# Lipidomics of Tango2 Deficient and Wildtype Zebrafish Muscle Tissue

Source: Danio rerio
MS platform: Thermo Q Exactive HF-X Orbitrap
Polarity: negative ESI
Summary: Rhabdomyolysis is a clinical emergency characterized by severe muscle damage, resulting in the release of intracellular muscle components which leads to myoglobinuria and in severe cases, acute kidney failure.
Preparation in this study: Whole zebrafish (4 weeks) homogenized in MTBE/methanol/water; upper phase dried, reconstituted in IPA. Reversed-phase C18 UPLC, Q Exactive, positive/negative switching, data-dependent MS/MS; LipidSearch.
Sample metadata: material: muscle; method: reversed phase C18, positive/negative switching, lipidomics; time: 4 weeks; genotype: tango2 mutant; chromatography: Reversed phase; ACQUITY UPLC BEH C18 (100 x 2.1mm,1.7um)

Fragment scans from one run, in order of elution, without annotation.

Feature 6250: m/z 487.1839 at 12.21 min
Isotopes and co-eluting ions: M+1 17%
{"x": [67.8879, 73.0398, 85.0398, 89.0625, 123.0314, 173.0585, 218.1081, 259.1071, 374.0466, 406.9965, 426.9898, 466.9898, 470.8337, 487.1844],
 "ab": [3.7, 69.5, 6.6, 3.8, 3.5, 6.3, 20.3, 100.0, 3.9, 4.2, 4.2, 4.4, 3.6, 60.4]}

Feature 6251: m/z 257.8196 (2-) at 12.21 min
{"x": [219.8456, 221.8425, 257.8207],
 "ab": [47.5, 100.0, 2.3]}

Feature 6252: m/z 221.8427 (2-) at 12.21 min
{"x": [60.9388, 60.9421, 99.9246, 119.9061, 121.0287, 133.0438, 141.8676, 145.8981, 154.9923, 160.8855, 161.8931, 162.8387, 162.8919, 176.8367, 177.0349, 186.8731, 189.8889, 202.8870, 203.8322, 203.8755, 204.8839, 219.8462, 221.8426, 239.8525],
 "ab": [0.7, 0.6, 0.6, 0.5, 0.8, 0.6, 0.6, 0.8, 1.2, 0.8, 1.4, 17.5, 0.5, 3.3, 0.7, 0.9, 0.5, 0.8, 2.8, 0.8, 1.1, 0.6, 100.0, 0.7]}

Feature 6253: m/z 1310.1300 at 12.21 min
{"x": [111.9971, 120.8901, 124.9321, 418.1432, 514.0576, 627.5222, 706.7266, 1249.3545],
 "ab": [36.8, 34.5, 32.3, 31.1, 34.7, 38.4, 100.0, 35.5]}

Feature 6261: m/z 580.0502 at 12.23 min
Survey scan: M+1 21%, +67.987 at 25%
{"x": [52.8968, 60.9374, 118.8418, 127.8990, 347.0327, 367.0348, 391.9202, 451.0144, 530.8044, 559.0369, 560.0420, 580.0503],
 "ab": [0.8, 1.9, 0.8, 0.8, 0.8, 8.6, 0.8, 0.9, 0.8, 1.9, 1.5, 100.0]}

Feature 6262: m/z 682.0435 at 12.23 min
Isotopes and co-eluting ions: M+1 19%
{"x": [58.0513, 83.0492, 92.9950, 143.0110, 213.0150, 219.0893, 229.0101, 453.0333, 546.8102, 559.0875, 650.0468, 682.0455],
 "ab": [4.5, 6.7, 6.6, 23.3, 41.2, 19.7, 5.3, 100.0, 4.3, 5.5, 5.6, 42.3]}

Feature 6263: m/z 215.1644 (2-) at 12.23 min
{"x": [60.9357, 60.9387, 61.9873, 116.9951, 122.8936, 125.8725, 126.8803, 127.8693, 128.9955, 153.1287, 157.8625, 159.0424, 166.9923, 170.8702, 175.0018, 182.8599, 186.8980, 194.9874, 195.0068, 197.1180, 215.1651, 219.0613, 219.0949],
 "ab": [4.0, 2.3, 2.1, 5.1, 5.3, 100.0, 8.5, 2.2, 5.8, 3.5, 27.7, 4.1, 16.6, 4.2, 2.3, 20.5, 2.5, 24.3, 5.9, 5.0, 4.0, 2.2, 4.3]}

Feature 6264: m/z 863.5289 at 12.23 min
{"x": [110.8837, 213.0148, 219.0881],
 "ab": [25.8, 63.3, 100.0]}

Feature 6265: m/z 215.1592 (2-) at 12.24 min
{"x": [60.5802, 81.7497, 116.9948, 122.8933, 125.8725, 126.8803, 128.9949, 144.9891, 153.1280, 157.8625, 159.0421, 166.9924, 167.0098, 170.8700, 182.8598, 194.9880, 195.0072, 197.1182, 219.0914],
 "ab": [2.6, 2.1, 4.4, 3.2, 100.0, 7.9, 7.1, 2.1, 3.4, 26.0, 4.2, 13.4, 2.5, 3.8, 22.6, 22.3, 4.3, 4.8, 6.7]}

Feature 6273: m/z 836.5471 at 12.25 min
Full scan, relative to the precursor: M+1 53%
{"x": [60.9365, 78.9582, 96.9687, 152.9954, 160.8423, 223.8303, 283.2650, 329.2497, 419.2575, 437.2711, 644.8561, 702.3464],
 "ab": [11.4, 38.9, 5.9, 55.0, 5.9, 5.1, 100.0, 10.8, 21.2, 8.6, 4.9, 7.8]}

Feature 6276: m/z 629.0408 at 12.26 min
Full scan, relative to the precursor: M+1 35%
{"x": [60.9368, 63.0261, 80.0504, 461.0054, 487.7008, 609.0244, 629.0395],
 "ab": [3.1, 1.3, 1.5, 1.8, 1.4, 2.0, 100.0]}

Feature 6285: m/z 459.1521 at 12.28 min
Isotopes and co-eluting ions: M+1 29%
{"x": [60.9356, 60.9386, 199.0386, 245.0911, 398.9895, 418.9948, 438.9846, 459.1523],
 "ab": [3.8, 3.8, 2.3, 100.0, 2.3, 2.2, 2.5, 26.1]}

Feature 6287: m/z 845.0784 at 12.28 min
{"x": [59.0129, 60.9371, 61.9872, 78.9580, 89.0236, 152.9939, 173.9881, 347.2079, 637.1732, 811.7894, 822.1464, 845.0745],
 "ab": [43.5, 99.7, 100.0, 46.4, 68.4, 40.4, 43.8, 46.5, 51.0, 45.2, 47.6, 99.9]}

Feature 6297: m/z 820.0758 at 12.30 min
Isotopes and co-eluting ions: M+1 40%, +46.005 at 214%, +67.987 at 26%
{"x": [60.9358, 60.9387, 158.8421, 213.7673, 301.7102, 702.1656, 766.9016, 820.0779],
 "ab": [23.6, 25.7, 13.9, 13.4, 21.5, 20.4, 15.6, 100.0]}

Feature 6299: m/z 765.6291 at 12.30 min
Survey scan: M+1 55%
{"x": [60.9357, 60.9385, 97.0650, 125.0964, 187.0974, 243.1236, 255.2332, 261.1372, 283.2658, 292.7858, 546.1364, 740.8618],
 "ab": [7.2, 8.2, 14.6, 100.0, 16.9, 6.6, 22.8, 6.6, 28.0, 5.8, 6.0, 6.3]}

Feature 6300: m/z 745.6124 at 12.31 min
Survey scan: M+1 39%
{"x": [60.9364, 94.0932, 178.0165, 179.0874, 244.9290, 279.1775, 281.2485, 301.7038, 448.8945, 692.0927, 702.1032],
 "ab": [89.6, 35.9, 33.0, 31.6, 38.3, 41.7, 51.3, 100.0, 34.7, 41.2, 72.3]}

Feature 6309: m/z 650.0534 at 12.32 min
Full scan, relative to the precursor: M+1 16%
{"x": [59.9616, 175.8943, 178.0057, 213.0142, 218.1422, 367.0224, 435.0252, 436.0260, 523.8620, 650.0506],
 "ab": [2.3, 2.6, 2.1, 10.8, 12.4, 3.0, 6.4, 5.1, 2.5, 100.0]}

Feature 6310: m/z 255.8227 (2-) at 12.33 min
{"x": [219.8455],
 "ab": [100.0]}

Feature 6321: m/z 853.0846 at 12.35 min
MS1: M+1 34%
{"x": [118.8353, 213.0131, 245.9244, 372.2179, 424.0065, 479.1380],
 "ab": [67.5, 100.0, 79.0, 73.0, 77.3, 76.4]}

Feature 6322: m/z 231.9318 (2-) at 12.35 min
{"x": [60.9352, 60.9385, 64.0387, 65.9269, 75.4639, 84.9379, 85.9457, 99.9249, 100.9327, 101.9410, 113.9407, 115.9200, 116.9277, 127.8695, 128.8780, 128.9280, 129.9356, 141.9353, 142.9436, 143.9515, 144.9231, 147.9463, 149.2462, 157.9308, 159.8596, 160.0454, 160.1566, 165.2321, 166.9924, 168.0693, 175.9415, 176.9408, 186.9343, 187.9417, 212.0030, 218.9238],
 "ab": [6.1, 5.7, 3.2, 3.5, 3.2, 19.6, 7.0, 78.6, 31.8, 3.4, 8.6, 61.7, 45.3, 39.1, 4.9, 4.6, 32.5, 6.2, 37.2, 43.9, 19.9, 13.8, 3.5, 11.3, 12.1, 6.2, 3.4, 3.2, 3.8, 3.4, 100.0, 4.7, 39.8, 56.4, 4.2, 11.9]}

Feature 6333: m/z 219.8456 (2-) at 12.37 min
{"x": [60.9373, 125.8723, 129.8663, 143.8980, 158.8857, 159.8935, 160.8417, 184.8755, 187.8884, 201.8348, 201.8799, 202.8872, 219.8456],
 "ab": [0.6, 0.5, 1.2, 0.8, 0.9, 1.8, 15.0, 1.3, 0.7, 1.5, 1.0, 1.7, 100.0]}

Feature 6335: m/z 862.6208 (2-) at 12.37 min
{"x": [60.9352, 60.9382, 68.8513, 117.2343, 200.8792, 213.0141, 213.3070, 263.0681, 631.5588, 702.0661],
 "ab": [42.2, 99.7, 41.9, 46.4, 40.2, 100.0, 49.6, 43.2, 46.5, 60.7]}

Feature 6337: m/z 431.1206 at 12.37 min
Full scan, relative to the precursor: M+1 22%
{"x": [55.9430, 57.0084, 72.8979, 143.0494, 160.8414, 162.8389, 171.0561, 173.0579, 187.0991, 199.0373, 215.9431, 231.0108, 231.0753, 350.9923, 370.9951, 390.9939, 411.0039, 431.1174],
 "ab": [3.1, 6.3, 3.6, 5.6, 4.4, 3.7, 6.6, 44.8, 3.8, 72.5, 36.4, 8.1, 100.0, 5.6, 9.1, 14.0, 15.0, 22.8]}

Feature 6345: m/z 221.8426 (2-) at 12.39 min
{"x": [60.8033, 118.8989, 121.0286, 145.8983, 147.9013, 154.9919, 160.8854, 161.8936, 162.8386, 176.8369, 176.9043, 177.0343, 186.8727, 189.8880, 200.9962, 202.8874, 203.8320, 203.8761, 204.8838, 215.5666, 215.5934, 219.8454, 221.8426, 239.8539],
 "ab": [1.0, 0.6, 0.9, 0.9, 0.5, 1.1, 0.8, 1.3, 19.1, 3.2, 0.6, 0.6, 0.6, 0.5, 0.6, 0.7, 1.5, 0.7, 1.2, 1.6, 2.4, 0.6, 100.0, 0.5]}

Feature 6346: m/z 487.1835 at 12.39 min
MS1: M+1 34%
{"x": [60.9376, 73.0397, 85.0398, 158.8674, 173.0584, 259.1067, 301.7101, 320.8857, 386.9868, 487.1837],
 "ab": [11.0, 72.5, 6.0, 3.4, 9.4, 100.0, 6.3, 3.8, 3.9, 65.1]}

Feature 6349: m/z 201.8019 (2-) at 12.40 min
{"x": [141.8674, 159.8933, 164.8357, 166.8327, 201.8019, 219.8454],
 "ab": [2.8, 28.9, 100.0, 31.8, 83.4, 4.2]}

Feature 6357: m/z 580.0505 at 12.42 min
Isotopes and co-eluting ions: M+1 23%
{"x": [60.9365, 116.9878, 170.9126, 190.9345, 301.7038, 367.0360, 491.0453, 511.0578, 556.5915, 559.0359, 560.0446, 580.0504],
 "ab": [1.6, 0.7, 0.8, 0.7, 2.0, 9.9, 1.7, 1.0, 0.9, 1.7, 2.3, 100.0]}

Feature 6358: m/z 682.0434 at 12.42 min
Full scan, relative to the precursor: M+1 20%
{"x": [72.0169, 81.9992, 143.0111, 213.0141, 219.0931, 239.0107, 243.8554, 378.0058, 394.1301, 403.8690, 453.0341, 505.1399, 650.0573, 662.9520, 682.0448],
 "ab": [3.6, 3.6, 15.8, 34.7, 16.9, 6.5, 4.0, 4.1, 3.7, 3.9, 100.0, 4.3, 9.1, 4.4, 45.5]}

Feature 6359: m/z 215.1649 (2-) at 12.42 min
{"x": [56.6663, 60.5833, 61.9875, 116.9951, 122.8934, 125.8725, 126.8802, 128.9956, 149.0004, 153.1289, 157.8627, 159.0426, 164.9958, 166.9921, 170.8702, 171.1029, 182.8590, 186.8976, 194.9876, 195.0072, 197.1180, 215.1657, 219.0925],
 "ab": [2.0, 4.0, 2.6, 2.7, 3.3, 100.0, 8.6, 5.8, 2.5, 4.1, 29.6, 5.6, 2.9, 15.4, 4.6, 2.6, 23.9, 2.6, 23.6, 4.8, 3.8, 4.1, 9.0]}

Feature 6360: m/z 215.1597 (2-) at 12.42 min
{"x": [51.6455, 60.6157, 65.0346, 109.4437, 116.9946, 122.8933, 125.8725, 126.8804, 128.9950, 153.1276, 157.8628, 159.0418, 166.9924, 170.8703, 171.8006, 182.8595, 186.8962, 194.9873, 195.0066, 197.1184, 199.0035, 218.1037],
 "ab": [2.1, 3.4, 2.3, 2.0, 2.6, 5.5, 100.0, 8.5, 7.4, 3.2, 27.2, 6.1, 18.3, 5.3, 2.1, 25.0, 2.8, 26.0, 5.3, 3.1, 2.2, 11.7]}
